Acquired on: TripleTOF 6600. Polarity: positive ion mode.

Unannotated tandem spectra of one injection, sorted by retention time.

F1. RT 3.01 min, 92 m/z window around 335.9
strong (>30%): 281.048 297.079 353.680 353.930
medium (5-30%): 141.955 173.125 236.829 246.859 258.859 277.857 282.049 283.046 298.081 299.066 300.064 301.136 301.182 308.085 309.654 310.082 312.003 341.702 354.183 354.432 355.067 359.677 362.169 371.096 418.191 546.283
weak (<5%): 201.118 313.902 318.887 360.184 362.671 433.551

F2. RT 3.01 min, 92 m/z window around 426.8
strong (>30%): 398.244 402.192
medium (5-30%): 384.181 398.744 399.244 403.192 404.196 408.240 409.236 471.239 471.572 471.906
weak (<5%): 386.196 417.217 422.215 425.200 441.796

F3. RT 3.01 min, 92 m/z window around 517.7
strong (>30%): 441.798 442.796
medium (5-30%): 371.792 439.803 443.800 444.795 445.791 459.807 460.809 509.266 563.242
weak (<5%): 367.798 400.793 413.804 440.806 441.706 446.788 449.789 452.695 457.815 461.805 463.802 482.823 484.225 491.265 495.846 500.845 501.846 506.278 510.268 519.261 520.262 534.225 536.295 537.269 564.249

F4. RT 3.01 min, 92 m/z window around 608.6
strong (>30%): 441.800 454.843 500.843 501.839 559.896 560.898
medium (5-30%): 355.067 357.064 442.810 445.801 454.713 455.848 471.740 480.724 481.699 482.132 498.732 498.773 498.850 502.838 505.088 506.655 512.705 513.714 513.883 520.730 554.727 555.316 557.897 559.922 561.895 566.613 572.148 572.733 580.611 618.947

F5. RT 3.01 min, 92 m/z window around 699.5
strong (>30%): 547.273 618.300 619.301 619.673 706.351 706.380 706.860 718.353 719.345
medium (5-30%): 441.801 472.728 484.729 513.728 534.617 535.683 538.691 543.619 561.685 568.648 570.636 575.600 577.722 592.651 599.595 616.593 616.821 624.614 626.649 646.672 690.349 707.356 711.303 718.373 725.332 728.367 738.354

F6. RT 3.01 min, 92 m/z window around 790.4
strong (>30%): 795.478 796.493 817.460
medium (5-30%): 659.593 711.527 740.265 796.459 797.493 818.454 833.413
weak (<5%): 530.915 557.111 564.545 573.637 583.658 586.595 595.633 605.601 609.646 612.606 626.601 633.673 642.792 657.035 659.082 667.402 670.541 671.979 674.438 737.558 750.635 795.565 797.463 817.509 818.501 819.457

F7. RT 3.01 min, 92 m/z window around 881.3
strong (>30%): 435.711 593.695 620.787 657.623 669.612 677.529 687.466 688.569 693.618 697.607 701.482 722.606 732.589 732.918 752.596 767.501 771.371 780.446 820.429 833.417 839.433 840.440 840.468 848.383 849.395 850.396 852.482 856.399 871.371 871.393 872.380 908.250
medium (5-30%): 526.250 682.542 741.572 769.720

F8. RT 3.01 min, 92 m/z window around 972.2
strong (>30%): 580.684 639.400 655.132 659.535 671.534 680.543 690.094 702.553 708.428 729.705 738.567 751.147 753.600 758.467 763.440 770.831 778.533 779.593 781.583 790.584 796.443 804.544 811.515 811.644 819.439 825.526 833.453 839.432 840.430 843.479 845.334 853.534 865.522 870.393 871.382 872.403

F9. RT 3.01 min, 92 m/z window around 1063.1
strong (>30%): 672.523 686.632 747.579 770.033 771.439 772.377 783.571 784.552 801.464 803.432 809.464 812.715 814.358 814.432 825.890 834.420 838.516 839.455 849.405 855.415 856.417 871.367 877.340 886.314 887.330 894.428 905.308 905.384 920.301 921.422 927.410 933.322 937.643 960.760 1000.502 1011.508

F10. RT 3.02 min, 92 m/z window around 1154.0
strong (>30%): 786.386 803.396 808.551 828.471 839.442 840.439 841.355 857.423 876.497 886.006 895.329 897.403 913.851 916.322 926.245 951.491 961.305 967.375 991.409 1004.573
medium (5-30%): 441.798 756.628 763.646 811.451 815.378 845.524 855.332 871.365 887.530 909.308 913.438 927.397 950.472 984.107 987.261 1013.307

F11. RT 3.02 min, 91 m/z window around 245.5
strong (>30%): 265.832 266.168
medium (5-30%): 204.130 260.155 266.502 281.146 286.162 301.184 398.246
weak (<5%): 199.623 223.061 225.643 253.163 260.490 267.059 267.615 268.150 270.188 282.147 333.186 337.196 341.701 399.249

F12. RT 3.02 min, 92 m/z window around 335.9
strong (>30%): 281.048 297.080 301.184 341.701 353.681
medium (5-30%): 182.079 236.830 277.857 282.050 283.045 298.081 299.058 299.077 301.142 302.187 308.085 310.083 312.004 313.901 333.186 333.693 342.201 353.932 354.187 355.067 359.681 362.171 368.141 371.098 418.188
weak (<5%): 141.957 246.860 300.064 318.886 351.287 381.220

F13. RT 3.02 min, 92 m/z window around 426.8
strong (>30%): 398.245
medium (5-30%): 398.747 399.246 402.190
weak (<5%): 270.190 403.192 404.192 409.235 417.217 422.214 425.201 471.243 471.571

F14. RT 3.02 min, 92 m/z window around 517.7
strong (>30%): 441.798 442.796 509.269
medium (5-30%): 367.796 371.793 439.799 443.796 445.792 449.787 459.805 460.805 482.827 500.845 519.262 534.222 536.291 537.281 563.242
weak (<5%): 286.098 372.794 413.797 421.201 440.801 446.792 454.842 461.807 463.803 485.189 495.296 501.246 501.846 508.296 510.275 526.287 535.227 564.249

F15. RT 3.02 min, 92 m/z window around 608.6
strong (>30%): 454.841 500.842 501.847 513.888 559.896 560.906
medium (5-30%): 355.065 439.795 455.844 480.729 485.738 500.574 501.863 502.843 503.698 503.833 504.720 509.782 517.613 518.863 520.617 520.854 523.627 523.676 531.659 531.886 534.597 539.660 544.606 558.598 587.266 588.305 588.647 594.657 601.187 602.653

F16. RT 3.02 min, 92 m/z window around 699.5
strong (>30%): 441.815 474.697 500.832 510.666 537.775 539.615 555.631 566.662 575.649 587.215 590.742 594.665 598.636 601.670 606.526 618.650 639.120 639.641 640.579 640.884 641.656 652.131 661.558 661.773 669.653 674.375 682.380 687.616 706.382 706.861 706.892 707.364 718.349 725.833 833.411 849.418

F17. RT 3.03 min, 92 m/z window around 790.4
strong (>30%): 795.484 796.485 817.463
medium (5-30%): 797.492 818.461 819.464
weak (<5%): 398.242 667.380 800.455 833.429 834.422 839.439

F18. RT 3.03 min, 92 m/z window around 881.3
strong (>30%): 833.421 835.448 839.436 840.439 841.432 848.394 849.392 849.420 850.387 855.409 871.383 872.377
medium (5-30%): 562.200 580.222 652.015 671.840 698.428 714.564 727.565 731.431 747.506 771.611 796.480 817.439 818.449 833.463 834.418 839.476 840.476 848.426 851.411 853.417 856.407 856.436 870.388 887.345

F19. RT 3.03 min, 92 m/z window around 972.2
strong (>30%): 726.486 817.464 833.427 839.446 840.425 855.409 855.438 856.402 870.392 871.379 872.372 872.421 887.336 888.333 893.349 903.318 906.343
medium (5-30%): 724.638 733.622 751.501 762.861 795.464 801.431 816.413 816.718 834.420 841.437 848.408 861.398 863.511 876.387 880.378 886.339 894.345 908.329 925.302

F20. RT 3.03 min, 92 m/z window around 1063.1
strong (>30%): 441.805 680.023 750.516 772.395 772.934 780.588 781.557 792.500 818.455 823.397 825.315 833.429 839.427 843.355 855.403 855.431 857.417 864.487 871.388 873.356 886.199 887.330 889.915 894.538 896.370 903.376 908.367 909.331 910.312 911.295 929.339 945.285 993.210
medium (5-30%): 825.392 831.362 888.424

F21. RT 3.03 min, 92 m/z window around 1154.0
strong (>30%): 749.462 817.456 826.709 833.416 839.434 840.446 841.420 855.401 856.415 867.432 869.348 871.375 871.427 887.360 887.621 894.366 895.358 896.316 902.294 905.300 910.507 913.389 920.222 936.753 946.280 953.310 955.488 957.221 960.271 967.315 986.223
medium (5-30%): 800.981 839.393 872.377 891.309 1151.486

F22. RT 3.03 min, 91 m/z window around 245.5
strong (>30%): 265.833 266.168
medium (5-30%): 204.132 225.643 233.148 260.157 266.501 281.147 286.162 301.184 333.189 398.247
weak (<5%): 199.624 223.060 253.163 260.491 267.059 267.618 268.151 270.190 278.480 288.171 302.187 337.195 341.699 399.249

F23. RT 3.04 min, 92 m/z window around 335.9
strong (>30%): 281.048 297.079 301.184 341.700 368.142
medium (5-30%): 141.956 182.078 187.067 277.857 282.050 283.045 298.079 299.066 300.871 302.184 308.087 310.083 312.005 318.886 333.187 333.688 342.201 353.680 353.931 354.185 355.064 369.145 371.097
weak (<5%): 204.131 258.858 284.050 294.862 300.062 306.171 337.196 359.672

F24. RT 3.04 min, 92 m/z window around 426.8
strong (>30%): 398.245
medium (5-30%): 398.746 399.247 402.191
weak (<5%): 409.234 417.219 422.214 425.203 649.376

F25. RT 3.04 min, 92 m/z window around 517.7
strong (>30%): 283.127 441.798 442.800 485.184 509.271
medium (5-30%): 265.115 286.101 304.110 371.792 421.205 439.803 443.797 445.793 446.791 449.162 449.790 450.168 452.161 459.806 460.812 467.175 468.177 486.191 491.272 495.294 500.852 507.171 508.292 510.272 519.261 526.293 534.223 536.289 537.289 554.299 563.237

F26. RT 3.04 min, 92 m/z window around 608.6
strong (>30%): 355.068 441.802 454.679 454.829 495.092 499.745 500.842 501.851 513.901 559.898
medium (5-30%): 436.193 439.808 442.806 469.835 486.668 487.733 499.992 506.765 513.716 516.685 523.124 527.076 530.757 531.102 534.645 539.111 555.693 560.898 560.920 561.897 570.595 571.661 573.836 582.281 593.312 594.166

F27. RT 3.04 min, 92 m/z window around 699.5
strong (>30%): 382.697 479.112 488.726 500.824 526.727 529.813 541.661 548.594 553.658 571.193 574.064 580.614 582.555 584.592 586.606 589.571 597.078 600.612 603.143 603.624 611.653 616.492 621.565 625.641 627.596 631.647 641.986 648.611 667.380 684.693 706.361 706.858 707.357 795.484 839.443 855.388

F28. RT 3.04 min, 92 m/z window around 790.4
strong (>30%): 795.482 796.483 817.461
medium (5-30%): 797.483 818.463 819.465 833.429
weak (<5%): 667.388 834.424

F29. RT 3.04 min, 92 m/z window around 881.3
strong (>30%): 833.423 839.446 840.448 849.396 855.412 856.405 871.384 872.376
medium (5-30%): 499.215 562.196 580.209 612.644 652.526 713.626 764.559 796.506 817.413 817.455 818.460 819.448 834.425 835.427 841.433 848.374 848.433 850.401 851.391 857.415 858.407 869.407 870.385 873.376 877.396 887.333 890.344 893.347

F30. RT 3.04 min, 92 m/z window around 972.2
strong (>30%): 817.466 833.434 839.445 840.430 841.447 843.438 855.408 856.413 857.447 870.370 871.379 872.369 886.339 887.344
medium (5-30%): 675.537 677.943 680.506 733.605 741.058 752.605 764.560 840.467 848.385 849.396 855.458 861.428 873.376 878.375 888.354 892.313 893.394 902.327 903.311 912.364 917.351 940.296

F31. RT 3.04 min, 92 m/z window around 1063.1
strong (>30%): 644.478 741.578 756.422 814.484 817.459 817.534 822.582 834.441 837.992 839.430 840.439 841.422 855.403 855.445 856.410 857.407 870.379 871.371 871.406 871.532 877.384 879.091 886.410 887.895 888.357 895.363 895.969 911.185 911.361 916.790 926.321 929.335 947.286 953.459 960.349
medium (5-30%): 824.874

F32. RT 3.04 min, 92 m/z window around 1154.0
strong (>30%): 839.422 841.448 855.414 872.379 886.326 893.352 895.357 909.315 931.339
medium (5-30%): 753.844 803.056 817.441 817.463 825.582 829.464 834.431 841.386 853.545 857.420 860.512 867.643 870.367 871.342 871.390 887.335 889.218 892.345 905.319 911.141 915.568 942.502 966.867 1000.200 1003.266 1029.499 1109.135

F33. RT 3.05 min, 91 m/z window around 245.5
strong (>30%): 265.832 266.168
medium (5-30%): 204.131 233.148 260.156 266.501 301.184 398.247
weak (<5%): 199.623 223.062 225.643 234.152 253.162 260.490 267.061 270.188 278.478 281.146 286.162 288.166 333.187 337.195 341.698 399.249

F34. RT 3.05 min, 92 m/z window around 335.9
strong (>30%): 281.048 297.079 301.182 341.701 368.142
medium (5-30%): 182.078 187.068 282.049 283.044 298.080 299.069 302.184 308.085 312.005 333.185 342.201 355.065 369.145 371.093
weak (<5%): 159.073 204.133 236.831 277.855 300.059 300.875 301.064 301.141 304.154 305.005 306.172 333.685 337.195 353.679 353.929 370.151 372.101

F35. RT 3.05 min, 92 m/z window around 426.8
strong (>30%): 398.246
medium (5-30%): 398.747 399.246
weak (<5%): 402.190 409.233 417.217 422.214 649.376

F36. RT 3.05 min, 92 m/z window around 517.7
strong (>30%): 265.114 283.126 286.101 441.798 449.166 467.171 485.182 509.269
medium (5-30%): 182.078 266.120 284.128 287.103 304.111 439.802 442.797 443.799 445.791 450.164 459.807 460.811 468.171 486.191 507.165 508.161 510.267 519.263 520.266 523.132 534.228 536.292 537.280
weak (<5%): 185.053 240.094 258.107 446.798 491.271

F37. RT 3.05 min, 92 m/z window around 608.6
strong (>30%): 122.079 355.059 398.242 434.731 441.802 442.790 445.808 454.836 471.059 485.179 491.079 494.067 494.960 500.851 509.622 515.667 517.057 521.113 523.128 538.099 539.103 542.698 545.104 545.741 548.094 557.900 560.684 574.076 575.730 585.264 587.282 588.307 607.320 649.367 795.473 833.420

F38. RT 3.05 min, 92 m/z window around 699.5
strong (>30%): 417.225 436.864 507.674 537.708 539.083 544.991 546.013 548.042 567.629 570.646 576.995 583.015 585.005 587.691 587.978 601.003 602.147 604.012 606.026 606.614 607.043 607.627 613.013 617.641 621.018 626.076 629.130 629.581 633.773 636.935 643.666 670.078 686.874 817.471 848.394
medium (5-30%): 584.703

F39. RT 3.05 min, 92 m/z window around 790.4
strong (>30%): 795.478 796.479
medium (5-30%): 667.388 797.476 817.459 818.460 819.466
weak (<5%): 398.241 795.395 798.481 834.432 839.446

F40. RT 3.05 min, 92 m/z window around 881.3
strong (>30%): 833.421 839.431 840.447 841.442 849.397 855.408 871.378 872.381
medium (5-30%): 580.207 581.217 673.545 674.096 675.482 693.530 740.128 764.460 817.466 819.470 833.464 834.414 834.446 839.500 842.443 848.382 848.409 850.397 851.408 852.381 853.390 856.400 857.421 861.408 863.416 873.377 878.380 909.304
